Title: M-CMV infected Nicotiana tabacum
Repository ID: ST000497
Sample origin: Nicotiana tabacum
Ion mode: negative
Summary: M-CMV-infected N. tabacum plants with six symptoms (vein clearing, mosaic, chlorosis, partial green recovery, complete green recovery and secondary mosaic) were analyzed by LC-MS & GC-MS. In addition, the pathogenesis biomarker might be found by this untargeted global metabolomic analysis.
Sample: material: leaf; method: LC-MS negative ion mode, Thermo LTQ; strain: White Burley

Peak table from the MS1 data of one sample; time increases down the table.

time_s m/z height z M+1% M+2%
351 848.8 3.7e3 1 74 -
351 741.6 3.0e3 - - -
351 371.0 2.8e3 - - -
351 890.8 2.6e3 - - -
351 810.6 2.5e3 - - -
351 953.2 2.5e3 - - -
351 808.9 2.4e3 - - -
351 153.0 2.1e3 - - -
351 148.1 2.0e3 - - -
351 474.5 1.9e3 - - -
351 341.5 1.5e3 - - -
351 191.1 1.3e3 - - -
351 930.9 1.1e3 - - -
351 802.1 4.1e3 - - -
351 667.7 3.3e3 - - -
351 755.0 3.1e3 - - -
351 638.0 3.0e3 - - -
351 393.3 3.0e3 - - -
351 249.3 1.7e3 - - -
351 983.1 1.6e3 - - -
351 303.4 1.6e3 - - -
351 686.7 1.2e3 - - -
351 352.3 1.0e3 - - -
351 802.9 4.8e3 1 78 -
351 835.7 4.4e3 - - -
351 397.7 3.9e3 - - -
351 771.6 2.5e3 - - -
351 827.6 1.7e3 - - -
351 631.5 1.6e3 - - -
351 197.3 1.5e3 - - -
352 666.8 4.1e3 - - -
352 863.5 4.1e3 - - -
352 810.0 2.7e3 - - -
352 916.6 2.3e3 - - -
352 625.3 2.1e3 - - -
352 643.4 1.7e3 - - -
352 264.4 1.7e3 - - -
352 235.3 1.1e3 - - -
352 231.2 1.1e3 - - -
352 890.2 9.8e2 - - -
352 550.0 7.5e2 - - -
352 808.3 4.6e3 1 72 -
352 805.2 4.4e3 - - -
352 857.6 3.1e3 - - -
352 783.6 2.2e3 1 64 -
352 382.6 6.7e2 - - -
353 463.1 1.9e3 - - -
353 636.4 1.7e3 - - -
353 425.5 1.6e3 - - -
353 505.5 1.5e3 - - -
353 387.5 1.5e3 - - -
353 120.0 1.3e3 - - -
353 943.1 4.7e3 - - -
353 389.4 2.8e3 - - -
353 678.9 1.9e3 - - -
353 828.1 1.8e3 - - -
353 228.4 1.5e3 - - -
353 656.7 1.2e3 - - -
353 467.3 1.2e3 - - -
354 787.8 3.2e3 - - -
354 634.8 2.8e3 - - -
354 865.6 2.4e3 1 54 -
354 902.6 1.4e3 - - -
354 958.4 1.3e3 - - -
354 907.4 1.1e3 - - -
354 908.9 3.8e3 - - -
354 921.6 2.4e3 - - -
354 486.3 2.1e3 - - -
354 420.7 2.0e3 - - -
354 523.6 1.5e3 - - -
354 891.7 1.5e3 - - -
354 170.2 1.3e3 - - -
354 736.7 3.6e3 - - -
354 604.7 3.0e3 1 42 -
354 536.7 2.8e3 - - -
354 429.6 2.2e3 - - -
354 493.6 1.1e3 - - -
354 201.2 1.0e3 - - -
354 871.7 1.0e3 - - -
355 888.3 3.6e3 - - -
355 969.6 3.4e3 - - -
355 383.5 3.2e3 1 37 -
355 708.8 2.9e3 - - -
355 343.5 2.5e3 - - -
355 971.7 2.0e3 1 65 -
355 144.1 2.0e3 - - -
355 190.3 1.6e3 - - -
355 725.7 1.5e3 - - -
355 443.7 1.3e3 - - -
355 753.6 1.3e3 - - -
355 335.5 1.2e3 - - -
355 270.4 1.1e3 - - -
355 961.5 1.1e3 - - -
355 267.3 9.3e2 - - -
355 368.5 7.9e2 - - -
355 570.0 4.9e3 1 35 -
355 399.2 2.2e3 - - -
355 919.6 2.0e3 - - -
355 729.8 1.9e3 - - -
355 278.6 1.8e3 - - -
355 734.8 1.8e3 - - -
355 912.9 1.7e3 - - -
355 679.8 1.6e3 - - -
355 639.7 1.5e3 - - -
355 711.7 1.5e3 1 65 -
355 597.5 1.5e3 - - -
355 706.6 1.4e3 - - -
355 189.2 1.4e3 - - -
355 822.5 1.4e3 - - -
355 326.5 1.1e3 - - -
356 556.3 3.6e3 1 43 -
356 773.1 3.1e3 - - -
356 655.9 2.0e3 - - -
356 555.7 1.9e3 - - -
356 901.5 1.8e3 - - -
356 904.8 1.7e3 - - -
356 757.9 1.3e3 - - -
356 337.5 1.2e3 - - -
356 713.7 7.3e2 - - -
356 841.7 2.5e3 - - -
356 474.7 2.0e3 - - -
356 954.5 1.9e3 - - -
356 806.6 1.9e3 - - -
356 563.8 1.5e3 - - -
356 705.6 1.3e3 - - -
356 193.2 1.0e3 - - -
356 307.5 7.2e2 - - -
357 437.6 4.2e3 - - -
357 723.0 2.9e3 - - -
357 528.6 2.8e3 - - -
357 847.6 2.4e3 - - -
357 956.4 2.3e3 - - -
357 495.5 2.2e3 - - -
357 251.3 1.5e3 - - -
357 352.4 1.5e3 - - -
357 321.3 1.3e3 - - -
357 690.0 1.3e3 - - -
357 945.7 1.3e3 - - -
357 931.5 1.1e3 - - -
357 613.4 1.0e3 - - -
357 964.7 8.9e2 - - -
357 632.1 8.8e2 - - -
357 707.5 7.5e2 - - -
357 494.6 3.8e3 - - -
357 709.2 3.7e3 - - -
357 596.5 1.6e3 - - -
358 527.5 2.1e3 - - -
358 892.2 1.4e3 - - -
358 316.4 9.3e2 - - -
358 334.5 3.9e3 - - -
358 631.0 2.5e3 - - -
358 581.7 2.0e3 - - -
358 120.1 1.3e3 - - -
358 663.7 1.1e3 - - -
358 952.8 9.6e2 - - -
358 307.3 7.8e2 - - -
359 807.5 5.0e3 1 48 -
359 501.5 4.4e3 1 40 -
359 935.2 4.2e3 - - -
359 575.4 2.5e3 - - -
359 579.7 1.7e3 - - -
359 174.1 1.6e3 - - -
359 902.8 1.1e3 - - -
359 221.2 1.0e3 - - -
359 956.7 1.9e3 1 83 -
359 399.5 1.7e3 - - -
359 224.3 7.1e2 - - -
359 438.6 1.9e3 - - -
359 900.8 1.4e3 - - -
359 535.6 1.3e3 - - -
359 463.6 9.6e2 - - -
359 812.8 9.3e2 - - -
359 607.5 8.5e2 - - -
360 88.2 2.4e3 - - -
360 487.3 1.8e3 - - -
360 582.6 1.5e3 1 59 -
360 576.6 1.4e3 - - -
360 498.5 1.3e3 - - -
360 967.6 4.5e3 1 66 -
360 431.6 3.8e3 - - -
360 970.5 2.2e3 - - -
360 860.2 2.2e3 - - -
360 315.2 1.9e3 - - -
360 623.7 1.6e3 - - -
360 655.6 1.3e3 - - -
360 705.8 1.0e3 - - -
360 170.2 9.3e2 - - -
360 337.4 8.4e2 - - -
361 936.5 4.0e3 - - -
361 371.3 3.9e3 - - -
361 253.3 2.4e3 - - -
361 757.7 2.4e3 - - -
361 929.4 2.2e3 - - -
361 885.5 2.1e3 - - -
361 409.4 1.9e3 - - -
361 577.6 1.7e3 - - -
361 822.6 1.6e3 - - -
361 726.7 1.3e3 - - -
361 871.9 1.3e3 - - -
361 798.8 1.2e3 1 70 -
361 427.4 8.2e2 - - -
361 685.8 6.7e2 - - -
361 956.3 4.0e3 - - -
361 389.1 3.0e3 - - -
361 100.1 1.8e3 - - -
361 451.5 1.6e3 - - -
361 900.1 1.3e3 - - -
361 132.1 9.6e2 - - -
361 895.6 9.2e2 - - -
361 434.5 8.1e2 - - -
362 942.9 3.7e3 - - -
362 701.7 2.7e3 - - -
362 889.9 1.5e3 - - -
362 429.3 1.5e3 - - -
362 295.4 1.4e3 - - -
362 975.4 1.3e3 - - -
362 118.0 1.2e3 - - -
362 323.3 1.2e3 - - -
362 859.2 9.3e2 - - -
362 626.5 8.5e2 - - -
362 750.5 3.5e3 - - -
362 622.8 2.7e3 - - -
362 381.6 2.0e3 - - -
362 769.5 1.9e3 1 58 -
362 921.5 1.7e3 - - -
362 952.4 1.4e3 - - -
362 609.5 1.3e3 - - -
362 688.0 1.1e3 - - -
362 126.1 9.7e2 - - -
362 382.6 9.0e2 - - -
362 979.7 6.8e2 - - -
363 886.8 4.1e3 1 87 -
363 669.6 3.9e3 1 39 -
363 374.6 3.1e3 - - -
363 515.4 2.8e3 1 53 -
363 125.1 2.2e3 - - -
363 211.2 1.7e3 - - -
363 326.7 1.5e3 - - -
363 341.4 1.5e3 - - -
363 678.8 1.5e3 - - -
363 128.1 1.4e3 - - -
363 352.3 1.3e3 - - -
363 862.4 1.1e3 - - -
363 904.8 1.1e3 - - -
363 365.6 1.0e3 - - -
363 541.7 8.4e2 - - -
363 955.6 4.3e3 - - -
363 415.4 3.3e3 - - -
363 708.8 3.2e3 - - -
363 327.3 2.4e3 - - -
363 394.7 2.3e3 - - -
363 239.2 1.7e3 - - -
363 946.6 1.6e3 - - -
363 803.6 1.4e3 - - -
363 931.6 1.3e3 - - -
363 489.5 8.4e2 - - -
363 305.4 8.3e2 - - -
363 710.7 3.0e3 - - -
363 393.5 2.1e3 - - -
363 957.4 1.8e3 - - -
363 734.7 1.6e3 - - -
363 933.2 1.5e3 - - -
363 889.6 1.5e3 - - -
363 706.9 1.4e3 - - -
363 221.2 1.4e3 - - -
363 298.5 1.2e3 - - -
363 810.7 1.2e3 - - -
363 858.8 1.2e3 - - -
363 212.4 1.1e3 - - -
363 214.2 1.1e3 - - -
363 784.7 9.7e2 - - -
363 235.2 8.2e2 - - -
364 423.5 4.6e3 1 34 -
364 567.6 3.2e3 1 30 -
364 198.3 2.0e3 - - -
364 877.6 1.9e3 - - -
364 901.4 1.5e3 - - -
364 727.7 1.3e3 1 69 -
364 879.6 1.3e3 - - -
364 443.4 1.2e3 - - -
364 997.5 1.2e3 - - -
364 689.0 1.1e3 - - -
364 689.9 1.1e3 - - -
364 899.5 1.0e3 - - -
364 863.6 9.6e2 - - -
364 687.1 8.1e2 - - -
364 228.3 1.3e3 - - -
364 392.7 1.2e3 - - -
365 984.6 2.9e3 1 46 -
365 282.7 2.7e3 - - -
365 351.2 2.4e3 - - -
365 599.3 1.9e3 - - -
365 395.4 1.9e3 - - -
365 945.5 1.7e3 - - -
365 553.5 1.2e3 - - -
365 291.4 1.1e3 - - -
365 963.3 1.1e3 - - -
365 897.7 1.0e3 - - -
365 506.5 9.7e2 - - -
365 976.8 8.7e2 - - -
365 698.7 3.2e3 - - -
365 662.8 2.2e3 - - -
365 656.1 1.5e3 - - -
365 681.7 1.3e3 - - -
365 898.3 1.2e3 - - -
365 364.5 1.1e3 - - -
365 989.8 1.1e3 - - -
365 756.5 1.1e3 - - -
365 700.7 1.1e3 - - -
365 197.1 9.3e2 - - -
366 873.1 4.4e3 - - -
366 562.7 2.8e3 - - -
366 853.7 2.5e3 1 68 -
366 983.5 2.2e3 - - -
366 485.4 2.1e3 - - -
366 713.7 2.0e3 - - -
366 951.5 1.9e3 - - -
366 852.8 1.7e3 - - -
366 665.3 1.6e3 - - -
366 425.5 1.5e3 - - -
366 267.3 1.4e3 - - -
366 188.2 1.3e3 - - -
366 656.9 1.3e3 - - -
366 521.6 1.3e3 - - -
366 634.2 1.2e3 - - -
366 857.7 1.1e3 - - -
366 590.6 1.0e3 - - -
366 824.4 1.0e3 - - -
366 968.0 2.5e3 1 81 -
366 920.9 2.1e3 - - -
366 729.9 2.0e3 - - -
366 751.9 1.8e3 - - -
366 825.6 1.7e3 - - -
366 474.7 1.7e3 - - -
367 409.5 4.7e3 1 30 -
367 933.5 3.0e3 - - -
367 396.1 1.7e3 - - -
367 694.9 1.7e3 - - -
367 776.9 4.8e3 - - -
367 953.5 2.8e3 - - -
367 957.2 1.9e3 - - -
367 651.8 1.9e3 - - -
367 707.7 1.9e3 - - -
367 270.4 1.5e3 - - -
367 636.5 1.5e3 - - -
367 439.5 1.4e3 - - -
367 130.1 1.4e3 - - -
367 664.1 1.2e3 - - -
367 878.7 1.2e3 - - -
367 507.6 1.1e3 - - -
367 259.3 9.4e2 - - -
367 465.8 8.1e2 - - -
368 367.5 3.4e3 - - -
368 943.0 2.4e3 - - -
368 635.7 2.2e3 - - -
368 851.9 1.5e3 - - -
368 299.4 1.4e3 - - -
368 767.7 1.4e3 - - -
368 885.5 1.4e3 - - -
368 963.7 1.4e3 - - -
368 666.5 1.3e3 - - -
368 809.7 1.3e3 - - -
368 691.6 1.2e3 - - -
368 383.5 1.2e3 - - -
368 859.7 5.1e3 1 87 -
368 778.5 4.4e3 - - -
368 144.3 3.4e3 - - -
368 637.5 2.9e3 - - -
368 667.0 2.6e3 - - -
368 641.7 2.4e3 1 64 -
368 388.7 2.2e3 - - -
368 337.6 2.0e3 - - -
368 957.7 1.8e3 1 96 -
368 920.5 1.7e3 - - -
368 538.6 1.6e3 - - -
368 482.5 1.6e3 - - -
368 699.7 1.5e3 - - -
368 689.6 1.1e3 - - -
368 295.4 1.0e3 - - -
368 638.7 2.3e3 - - -
368 715.7 2.2e3 - - -
368 536.8 1.7e3 - - -
368 671.7 1.7e3 - - -
368 726.9 1.6e3 - - -
368 420.6 1.6e3 - - -
368 675.9 1.6e3 - - -
368 823.5 1.3e3 - - -
368 981.7 9.8e2 - - -
369 397.0 2.1e3 - - -
369 535.7 2.1e3 - - -
369 633.2 1.8e3 - - -
369 361.4 1.4e3 - - -
369 547.6 1.3e3 - - -
369 735.6 3.0e3 - - -
369 805.0 2.9e3 - - -
369 829.7 2.7e3 - - -
369 887.9 2.6e3 - - -
369 702.8 2.5e3 1 30 -
369 701.9 2.1e3 - - -
369 965.3 1.6e3 - - -
